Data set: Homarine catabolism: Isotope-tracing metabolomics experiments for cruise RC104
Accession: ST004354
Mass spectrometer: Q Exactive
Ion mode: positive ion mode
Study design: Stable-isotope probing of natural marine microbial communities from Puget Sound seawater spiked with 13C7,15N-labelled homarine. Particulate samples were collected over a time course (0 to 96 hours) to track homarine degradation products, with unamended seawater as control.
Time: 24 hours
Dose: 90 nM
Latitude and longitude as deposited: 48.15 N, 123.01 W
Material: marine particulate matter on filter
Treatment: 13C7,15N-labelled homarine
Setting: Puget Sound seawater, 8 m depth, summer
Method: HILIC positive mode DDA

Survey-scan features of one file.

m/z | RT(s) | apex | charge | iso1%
320.0719 | 686 | 1.1e4 | - | -
185.9598 | 686 | 8.7e3 | - | -
215.0696 | 686 | 8.5e3 | - | -
229.1991 | 686 | 7.4e3 | - | -
128.0263 | 686 | 7.2e3 | - | -
110.0603 | 686 | 6.9e3 | - | -
337.0833 | 688 | 2.2e4 | - | -
125.0000 | 688 | 1.8e4 | - | -
184.1808 | 688 | 1.3e4 | - | -
336.0494 | 688 | 1.1e4 | - | -
147.0749 | 688 | 8.5e3 | - | -
421.0713 | 688 | 8.4e3 | - | -
114.0664 | 688 | 8.2e3 | - | -
109.0763 | 688 | 8.1e3 | - | -
308.0650 | 688 | 7.7e3 | - | -
91.0525 | 689 | 4.5e4 | - | -
210.0550 | 689 | 3.6e4 | - | -
209.0210 | 689 | 1.9e4 | - | -
238.5637 | 689 | 1.3e4 | - | -
210.0472 | 689 | 1.1e4 | - | -
118.1229 | 689 | 7.4e3 | - | -
149.0397 | 689 | 7.1e3 | - | -
405.1065 | 689 | 6.7e3 | - | -
134.0812 | 690 | 3.3e4 | - | -
189.2074 | 690 | 2.6e4 | - | -
73.0767 | 690 | 2.3e4 | - | -
113.0712 | 690 | 1.4e4 | - | -
193.0435 | 690 | 1.3e4 | - | -
160.0735 | 690 | 1.2e4 | - | -
123.0489 | 690 | 9.2e3 | - | -
235.1040 | 690 | 8.6e3 | - | -
251.0814 | 690 | 8.6e3 | - | -
134.0189 | 690 | 7.1e3 | - | -
189.0179 | 690 | 7.0e3 | - | -
405.0938 | 690 | 6.9e3 | - | -
141.0064 | 690 | 6.7e3 | - | -
75.1004 | 692 | 8.0e4 | - | -
167.0484 | 692 | 2.2e4 | - | -
152.0290 | 692 | 1.6e4 | - | -
328.0545 | 692 | 1.3e4 | - | -
294.9723 | 692 | 8.6e3 | - | -
192.0094 | 692 | 8.2e3 | - | -
151.0965 | 692 | 7.8e3 | - | -
197.2013 | 692 | 7.8e3 | - | -
251.0366 | 692 | 7.6e3 | - | -
427.0883 | 692 | 7.4e3 | - | -
246.0219 | 693 | 7.4e4 | - | -
143.0485 | 693 | 7.3e4 | - | -
105.0427 | 693 | 3.9e4 | - | -
98.0968 | 693 | 3.8e4 | - | -
317.1930 | 693 | 2.7e4 | - | -
204.9955 | 693 | 1.6e4 | - | -
171.0798 | 693 | 1.6e4 | - | -
174.0110 | 693 | 1.1e4 | - | -
268.0454 | 693 | 1.0e4 | - | -
88.0221 | 693 | 9.7e3 | - | -
330.0099 | 693 | 9.3e3 | - | -
347.2035 | 693 | 8.1e3 | - | -
138.0662 | 693 | 7.0e3 | - | -
169.9858 | 694 | 6.9e4 | - | -
230.0444 | 694 | 3.9e4 | - | -
105.1107 | 694 | 2.2e4 | - | -
217.1295 | 694 | 1.1e4 | - | -
108.0117 | 694 | 7.7e3 | - | -
275.9278 | 694 | 6.8e3 | - | -
195.0686 | 696 | 7.4e4 | 1 | 10
204.0979 | 696 | 1.0e4 | - | -
269.9330 | 696 | 8.1e3 | - | -
244.9879 | 697 | 2.5e4 | - | -
229.0104 | 697 | 1.3e4 | - | -
167.0486 | 697 | 1.3e4 | - | -
225.0294 | 697 | 1.1e4 | - | -
250.0471 | 697 | 1.0e4 | - | -
110.0274 | 699 | 2.3e4 | - | -
304.0124 | 699 | 8.7e3 | - | -
278.9950 | 699 | 8.6e3 | - | -
203.9614 | 699 | 8.2e3 | - | -
226.1801 | 699 | 6.6e3 | - | -
275.0712 | 700 | 7.7e4 | 1 | 11
140.0471 | 700 | 1.6e4 | - | -
204.1231 | 702 | 4.1e4 | 1 | 13
202.1074 | 702 | 3.7e4 | - | -
291.0685 | 702 | 1.5e4 | - | -
117.1389 | 702 | 1.2e4 | - | -
142.1227 | 702 | 7.6e3 | - | -
153.0507 | 702 | 7.5e3 | - | -
289.1868 | 702 | 7.5e3 | - | -
286.1132 | 703 | 1.8e4 | - | -
194.1023 | 703 | 1.3e4 | - | -
128.1183 | 703 | 6.7e3 | - | -
184.1081 | 705 | 8.5e3 | - | -
219.0474 | 705 | 7.8e3 | - | -
121.0627 | 705 | 7.4e3 | - | -
163.0328 | 706 | 2.1e4 | - | -
355.1109 | 706 | 1.3e4 | - | -
230.2478 | 706 | 8.0e3 | - | -
86.0799 | 706 | 7.8e3 | - | -
164.9813 | 706 | 7.4e3 | - | -
196.9753 | 706 | 7.0e3 | - | -
62.9825 | 708 | 3.1e4 | - | -
136.0637 | 708 | 3.0e4 | - | -
284.9879 | 708 | 1.3e4 | - | -
89.0554 | 708 | 1.0e4 | - | -
221.9216 | 708 | 7.7e3 | - | -
212.9859 | 709 | 6.2e4 | - | -
152.0932 | 709 | 6.0e4 | - | -
169.0584 | 709 | 6.0e4 | - | -
101.0714 | 709 | 4.0e4 | - | -
150.0865 | 709 | 2.0e4 | - | -
88.0584 | 709 | 1.2e4 | - | -
155.9499 | 709 | 1.1e4 | - | -
266.0423 | 709 | 9.8e3 | - | -
311.1236 | 709 | 9.0e3 | - | -
85.0420 | 709 | 8.3e3 | - | -
333.0554 | 709 | 7.8e3 | - | -
277.9236 | 709 | 7.3e3 | - | -
148.0734 | 710 | 7.4e4 | 1 | 15
96.9577 | 710 | 6.3e4 | - | -
146.0754 | 710 | 4.1e4 | - | -
138.0549 | 710 | 4.0e4 | - | -
171.0764 | 710 | 3.3e4 | - | -
131.0470 | 710 | 3.2e4 | - | -
226.0499 | 710 | 1.9e4 | - | -
198.0108 | 710 | 1.9e4 | - | -
156.9839 | 710 | 1.6e4 | - | -
210.0724 | 710 | 1.5e4 | - | -
170.0576 | 710 | 1.4e4 | - | -
422.0967 | 710 | 1.1e4 | - | -
245.9274 | 710 | 1.1e4 | - | -
151.0835 | 710 | 1.0e4 | - | -
261.0555 | 710 | 9.5e3 | - | -
169.0932 | 710 | 8.2e3 | - | -
167.0678 | 710 | 7.9e3 | - | -
157.9794 | 710 | 7.8e3 | - | -
220.8876 | 710 | 7.7e3 | - | -
166.0500 | 710 | 7.6e3 | - | -
214.9744 | 710 | 7.6e3 | - | -
203.9557 | 712 | 6.4e4 | - | -
155.9818 | 712 | 5.6e4 | - | -
195.9744 | 712 | 5.4e4 | - | -
135.0667 | 712 | 4.7e4 | - | -
186.9440 | 712 | 3.4e4 | - | -
144.9274 | 712 | 2.7e4 | - | -
191.0403 | 712 | 2.4e4 | - | -
154.9478 | 712 | 1.8e4 | - | -
303.9028 | 712 | 1.7e4 | - | -
152.0869 | 712 | 1.4e4 | - | -
268.8932 | 712 | 1.4e4 | - | -
178.9030 | 712 | 1.4e4 | - | -
209.0385 | 712 | 1.3e4 | - | -
225.0159 | 712 | 1.1e4 | - | -
151.0899 | 712 | 1.1e4 | - | -
267.0763 | 712 | 9.8e3 | - | -
107.9672 | 712 | 8.6e3 | - | -
112.0872 | 712 | 8.1e3 | - | -
362.9273 | 712 | 8.0e3 | - | -
183.0285 | 712 | 7.7e3 | - | -
216.1229 | 712 | 7.6e3 | - | -
204.9010 | 712 | 7.5e3 | - | -
158.1540 | 712 | 7.2e3 | - | -
255.9415 | 712 | 7.0e3 | - | -
99.9878 | 712 | 7.0e3 | - | -
202.9216 | 713 | 5.2e4 | - | -
120.9725 | 713 | 4.7e4 | - | -
181.0308 | 713 | 3.1e4 | - | -
236.8970 | 713 | 2.6e4 | - | -
220.9195 | 713 | 2.1e4 | - | -
491.2237 | 713 | 1.9e4 | - | -
237.0009 | 713 | 1.4e4 | - | -
218.8955 | 713 | 1.4e4 | - | -
260.9120 | 713 | 1.2e4 | - | -
263.9104 | 713 | 1.0e4 | - | -
286.1509 | 713 | 9.8e3 | - | -
226.9364 | 713 | 9.7e3 | - | -
140.0818 | 713 | 8.7e3 | - | -
173.0921 | 713 | 8.5e3 | - | -
173.9925 | 713 | 7.7e3 | - | -
165.0640 | 715 | 8.5e3 | - | -
162.9290 | 716 | 7.7e4 | - | -
247.9604 | 716 | 1.9e4 | - | -
256.9757 | 716 | 1.5e4 | - | -
300.9655 | 716 | 1.5e4 | - | -
313.0001 | 716 | 1.0e4 | - | -
161.9988 | 716 | 9.3e3 | - | -
158.0965 | 716 | 7.2e3 | - | -
283.9539 | 716 | 7.0e3 | - | -
136.9498 | 717 | 2.9e4 | - | -
261.9460 | 717 | 2.4e4 | - | -
239.9641 | 717 | 2.2e4 | - | -
240.9981 | 717 | 1.5e4 | - | -
328.9777 | 717 | 1.2e4 | - | -
170.9253 | 717 | 1.1e4 | - | -
387.0872 | 717 | 1.0e4 | - | -
197.9720 | 717 | 9.1e3 | - | -
225.0206 | 717 | 7.7e3 | - | -
304.9368 | 719 | 6.3e4 | - | -
266.1233 | 719 | 6.2e4 | - | -
348.0702 | 719 | 3.1e4 | - | -
211.9519 | 719 | 1.7e4 | - | -
288.0841 | 719 | 1.3e4 | - | -
